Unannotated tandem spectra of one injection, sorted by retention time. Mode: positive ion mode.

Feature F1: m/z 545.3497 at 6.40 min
strong (>30%): 184.057 527.340 528.344 529.341
medium (5-30%): 185.068 186.040 405.352
weak (<5%): 485.249 526.352 537.775

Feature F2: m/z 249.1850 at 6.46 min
strong (>30%): 132.041
medium (5-30%): 207.155 231.188
weak (<5%): 123.144 125.121 161.140 175.024 189.112 191.122 203.215 208.197 217.215

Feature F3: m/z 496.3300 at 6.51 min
strong (>30%): 183.999 477.278 478.262
medium (5-30%): 104.039 184.996 185.992
weak (<5%): 105.024 476.310

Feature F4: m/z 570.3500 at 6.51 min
strong (>30%): 104.107 184.073
medium (5-30%): 105.110 185.077 186.078 551.333 570.347
weak (<5%): 125.000 552.336

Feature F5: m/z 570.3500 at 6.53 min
strong (>30%): 551.294
medium (5-30%): 184.016 184.982 552.269

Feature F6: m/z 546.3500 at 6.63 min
strong (>30%): 104.107 184.074 185.077
medium (5-30%): 105.110 186.078 528.337 546.346
weak (<5%): 125.000

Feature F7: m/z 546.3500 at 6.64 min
strong (>30%): 184.014 527.276 528.265
medium (5-30%): 185.009
weak (<5%): 186.002 526.449 529.291

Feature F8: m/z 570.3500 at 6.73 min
strong (>30%): 183.978 552.262
medium (5-30%): 551.316
weak (<5%): 184.801 371.171 553.228

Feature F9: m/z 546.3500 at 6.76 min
strong (>30%): 104.107 184.074 185.077
medium (5-30%): 105.110 186.078 528.336 546.347
weak (<5%): 125.000 527.334

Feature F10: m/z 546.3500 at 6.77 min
strong (>30%): 184.024 527.314 528.280
medium (5-30%): 185.029
weak (<5%): 186.013 526.279 529.296

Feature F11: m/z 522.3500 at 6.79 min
strong (>30%): 104.107 184.074 185.077
medium (5-30%): 105.110 186.078 504.336 522.346
weak (<5%): 106.111

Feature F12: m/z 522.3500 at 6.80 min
strong (>30%): 183.966 503.257 504.261
medium (5-30%): 184.976 185.989
weak (<5%): 502.267

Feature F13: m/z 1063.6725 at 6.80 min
strong (>30%): 104.107 184.074 520.341 544.340
medium (5-30%): 502.330 526.330
weak (<5%): 125.000 258.111 521.343 545.343

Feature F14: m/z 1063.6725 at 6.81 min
strong (>30%): 520.333 544.338
medium (5-30%): 502.311 526.313 534.330 543.621 558.347 623.388 647.420
weak (<5%): 542.302 1004.560

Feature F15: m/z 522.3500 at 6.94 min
strong (>30%): 104.107 184.073 185.077
medium (5-30%): 105.110 186.078 504.336 522.345
weak (<5%): 106.110 339.283

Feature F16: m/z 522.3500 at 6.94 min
strong (>30%): 503.316 504.283
medium (5-30%): 184.009 185.005 185.996
weak (<5%): 502.267

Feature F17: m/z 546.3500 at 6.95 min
strong (>30%): 184.001 528.288
medium (5-30%): 527.379 529.240

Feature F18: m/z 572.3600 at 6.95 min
strong (>30%): 104.107 184.073 185.077 572.362
medium (5-30%): 105.110 186.078 554.352
weak (<5%): 553.350

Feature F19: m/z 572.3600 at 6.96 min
strong (>30%): 553.309 554.281
medium (5-30%): 184.002 185.025

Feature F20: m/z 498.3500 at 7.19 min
strong (>30%): 184.074 185.077
medium (5-30%): 104.107 186.078
weak (<5%): 105.110 480.336 498.344

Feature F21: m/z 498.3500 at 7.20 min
strong (>30%): 184.025 185.012 479.259 480.290
medium (5-30%): 186.021

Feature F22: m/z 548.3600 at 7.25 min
strong (>30%): 104.107 184.073 185.077
medium (5-30%): 105.110 186.078 529.348 530.351 548.362
weak (<5%): 125.000

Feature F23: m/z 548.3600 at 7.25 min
strong (>30%): 529.367 530.339
medium (5-30%): 184.034 185.067
weak (<5%): 186.078

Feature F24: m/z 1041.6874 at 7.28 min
strong (>30%): 184.074
medium (5-30%): 104.107 496.341 546.356
weak (<5%): 125.000 528.346

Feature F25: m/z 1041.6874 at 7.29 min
strong (>30%): 496.223 546.250
medium (5-30%): 478.259 528.246 560.263 599.343 729.275
weak (<5%): 510.282 982.419

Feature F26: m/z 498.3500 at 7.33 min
strong (>30%): 184.073 185.077 186.078
medium (5-30%): 104.107 498.349
weak (<5%): 105.110 480.336

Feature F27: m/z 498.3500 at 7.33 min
strong (>30%): 184.011 185.028 479.325 480.306
medium (5-30%): 186.047
weak (<5%): 104.082 478.380

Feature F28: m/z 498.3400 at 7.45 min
strong (>30%): 104.107 184.074 185.077
medium (5-30%): 105.110 186.078 480.335 498.346
weak (<5%): 479.333

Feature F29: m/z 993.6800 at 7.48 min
strong (>30%): 496.452 497.331 498.256 600.413
medium (5-30%): 478.336 479.329 480.330 510.360 511.329 599.445 601.381
weak (<5%): 512.337

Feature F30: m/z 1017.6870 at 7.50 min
strong (>30%): 496.240 522.249 625.341
medium (5-30%): 478.269 504.260 510.279 536.333 679.291
weak (<5%): 958.448

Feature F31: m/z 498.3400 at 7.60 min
strong (>30%): 104.107 184.073 185.077
medium (5-30%): 105.110 186.078 480.335 498.346
weak (<5%): 315.280 479.331

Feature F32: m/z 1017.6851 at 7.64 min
strong (>30%): 104.107 184.074 496.341 522.357
medium (5-30%): 478.330 497.344 504.346 523.359
weak (<5%): 125.000 185.077 258.111

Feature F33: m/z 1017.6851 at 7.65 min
strong (>30%): 496.281 522.307
medium (5-30%): 478.291 504.319 510.309 536.295 599.346 625.385
weak (<5%): 958.594

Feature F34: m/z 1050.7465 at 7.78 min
strong (>30%): 104.107 184.074 522.357 529.400
medium (5-30%): 504.346 511.389
weak (<5%): 125.000 258.111 523.359

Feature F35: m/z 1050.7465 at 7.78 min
strong (>30%): 522.326 529.371
medium (5-30%): 504.333 511.373 528.561 536.363 543.407 625.434 632.474
weak (<5%): 523.349

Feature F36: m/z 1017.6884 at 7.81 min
strong (>30%): 104.107 184.074 496.341 522.356
medium (5-30%): 478.330 504.345
weak (<5%): 125.000 258.111

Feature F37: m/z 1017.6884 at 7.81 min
strong (>30%): 496.296 522.301
medium (5-30%): 478.293 504.315 510.288 536.318 599.381 625.407

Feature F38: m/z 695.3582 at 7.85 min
strong (>30%): 409.314 483.370 523.220 598.689 611.566 643.445 656.401 658.101 677.207
medium (5-30%): 151.930 184.100 352.258 380.389 434.421 491.341 503.212 555.173 607.614 609.363 637.311 661.105 663.379

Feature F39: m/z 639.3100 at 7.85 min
strong (>30%): 583.250
medium (5-30%): 394.089 395.092 526.184 527.187 582.246 639.312
weak (<5%): 184.074 337.023 338.027 339.030 393.085 470.122

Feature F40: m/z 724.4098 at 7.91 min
strong (>30%): 637.209
medium (5-30%): 522.315 523.308 524.346 706.367 707.425
weak (<5%): 184.005 621.164 638.049 665.295 688.610 692.389

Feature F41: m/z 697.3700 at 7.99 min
strong (>30%): 637.263 697.372
medium (5-30%): 184.036 496.295 497.324 594.365 623.250 634.223 636.389 638.349 639.465 661.137 665.534 679.418 680.483
weak (<5%): 311.296 510.479 541.450 544.487 641.204 659.520 678.633

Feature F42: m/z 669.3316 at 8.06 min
strong (>30%): 369.183 557.208 613.270 669.333
medium (5-30%): 181.026 245.094 283.110 313.120
weak (<5%): 189.031 227.047 339.173 353.188 383.199 501.145 614.281

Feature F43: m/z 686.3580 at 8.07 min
strong (>30%): 386.209 401.209
medium (5-30%): 140.822 184.074 222.881 226.062 230.094 233.184 241.061 245.094 344.040 397.285 511.697 613.266 643.334 669.333 680.423

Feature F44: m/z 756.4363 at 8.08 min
strong (>30%): 369.183 613.269 669.332
medium (5-30%): 313.120 557.207
weak (<5%): 181.026 283.110

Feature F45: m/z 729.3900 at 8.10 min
strong (>30%): 614.272 615.277 670.333 671.339
medium (5-30%): 105.085 111.108 249.817 249.965 308.276 313.122 369.182 370.188 371.187 425.239 505.186 557.191 558.206 559.219 613.272 618.716
weak (<5%): 618.770

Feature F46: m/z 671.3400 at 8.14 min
strong (>30%): 369.183 370.187 371.189 558.210 559.213 614.273 615.276 671.340
medium (5-30%): 181.026 182.030 245.094 283.110 284.113 313.120 314.124 315.126 557.208 613.269
weak (<5%): 189.031 227.047 246.097 502.148

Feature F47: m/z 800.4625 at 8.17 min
strong (>30%): 669.323 670.367 671.249 741.412
medium (5-30%): 184.156 273.722 502.339 518.270 519.246 520.244 585.848 610.348 709.779 714.529 739.459 740.615 742.321 764.379 768.551 769.609 782.358 791.194

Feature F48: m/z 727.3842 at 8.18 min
strong (>30%): 369.183 613.270 669.332
medium (5-30%): 229.798 422.239 557.212 575.193
weak (<5%): 98.965 112.994 154.203 431.716 463.131 599.729 603.547 621.198 693.123

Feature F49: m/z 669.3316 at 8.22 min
strong (>30%): 369.183 557.207 613.270 669.332
medium (5-30%): 181.026 245.094 283.110 313.120
weak (<5%): 189.031 227.047 339.172 353.188 383.198 501.145

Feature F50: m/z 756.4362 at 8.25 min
strong (>30%): 369.183 613.270 669.332
medium (5-30%): 313.120 557.207
weak (<5%): 104.107 181.026 283.109

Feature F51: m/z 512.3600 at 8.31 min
strong (>30%): 493.339 494.311
medium (5-30%): 184.040 185.017
weak (<5%): 186.007 492.521

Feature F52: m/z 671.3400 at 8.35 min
strong (>30%): 370.186 614.272 615.276 671.339
medium (5-30%): 313.120 314.123 369.183 371.188 558.210 559.213
weak (<5%): 181.026 283.110 284.114 315.126 557.207 613.268

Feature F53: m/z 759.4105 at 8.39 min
strong (>30%): 401.209
medium (5-30%): 241.063 245.094 701.361
weak (<5%): 184.074 189.031 301.156 371.199

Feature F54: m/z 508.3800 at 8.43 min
strong (>30%): 104.043
medium (5-30%): 184.183 449.329 490.466
weak (<5%): 125.039 431.384 489.776

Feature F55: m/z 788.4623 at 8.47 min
strong (>30%): 401.209
medium (5-30%): 189.031 241.063 245.094 701.359
weak (<5%): 301.156 371.198

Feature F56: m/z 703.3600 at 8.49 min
strong (>30%): 245.094 401.209 402.213 403.215
medium (5-30%): 189.031 190.035 241.063 242.066 246.097 247.099
weak (<5%): 101.060 243.068 301.156 302.160

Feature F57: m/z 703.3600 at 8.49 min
strong (>30%): 401.289 402.155
medium (5-30%): 403.088 646.233
weak (<5%): 188.968 241.030 245.032 246.048 371.178 372.175

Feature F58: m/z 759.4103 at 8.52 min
strong (>30%): 401.209
medium (5-30%): 241.063 245.094 701.359
weak (<5%): 189.032 301.157 371.198

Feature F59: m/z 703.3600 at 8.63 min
strong (>30%): 245.094 401.209 402.212 403.215
medium (5-30%): 189.031 190.035 241.063 242.066 246.097 247.099
weak (<5%): 101.060 243.068 301.156 302.160 703.362

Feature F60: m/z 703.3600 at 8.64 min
strong (>30%): 401.160 402.137 403.105
medium (5-30%): 646.218
weak (<5%): 188.919 240.982 245.014 246.012 371.084 372.115 647.205

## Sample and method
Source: Homo sapiens
MS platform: LTQ Velos ETD
Run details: method: LC-MS/MS lipidomics positive mode; material: blood plasma; clinical group: undiagnosed disease network participant (proband or relative)
Title: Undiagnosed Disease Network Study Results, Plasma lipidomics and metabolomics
